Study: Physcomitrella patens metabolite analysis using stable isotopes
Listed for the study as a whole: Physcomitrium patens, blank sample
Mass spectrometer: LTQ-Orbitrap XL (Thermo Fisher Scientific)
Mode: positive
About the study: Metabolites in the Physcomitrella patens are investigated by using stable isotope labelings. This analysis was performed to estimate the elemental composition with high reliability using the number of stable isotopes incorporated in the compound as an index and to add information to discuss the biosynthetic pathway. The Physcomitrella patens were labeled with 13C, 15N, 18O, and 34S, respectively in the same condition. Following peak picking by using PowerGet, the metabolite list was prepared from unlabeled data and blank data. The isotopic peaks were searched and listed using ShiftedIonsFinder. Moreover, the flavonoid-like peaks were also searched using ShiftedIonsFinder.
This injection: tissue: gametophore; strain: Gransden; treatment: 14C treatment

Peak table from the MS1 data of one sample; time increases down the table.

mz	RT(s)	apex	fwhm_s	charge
324.131	864	5.2e4	9	1
329.164	866	1.7e5	9	-
361.336	866	1.3e5	14	-
330.167	866	7.3e4	9	-
311.134	866	5.2e4	7	-
362.339	866	5.2e4	14	1
331.170	866	3.8e4	9	-
149.081	866	3.7e4	9	-
356.192	866	3.7e4	7	-
181.172	868	1.8e5	13	1
250.139	870	1.5e5	8	-
165.158	870	1.5e5	5	-
100.112	870	1.0e5	5	1
251.142	870	4.5e4	8	-
119.070	871	2.3e5	6	1
528.248	871	4.4e4	6	-
529.252	871	3.0e4	6	-
326.181	873	1.3e5	12	-
267.226	873	6.5e4	17	-
163.656	873	4.7e4	6	-
163.148	873	4.3e4	9	-
165.660	874	1.4e5	9	-
101.060	874	1.1e5	11	1
281.123	874	8.8e4	11	-
327.184	874	8.2e4	12	-
282.126	874	5.2e4	11	1
579.269	874	4.1e4	8	-
335.042	874	4.1e4	9	-
606.416	874	3.7e4	11	-
605.412	874	3.2e4	11	-
578.266	874	3.1e4	9	-
328.188	874	3.1e4	11	1
336.046	874	3.0e4	9	-
322.113	876	7.7e4	9	-
312.129	876	5.5e4	9	-
188.538	876	3.8e4	11	-
313.132	876	3.8e4	8	1
323.117	876	3.2e4	9	1
189.040	876	3.1e4	9	2
163.134	877	3.4e4	11	-
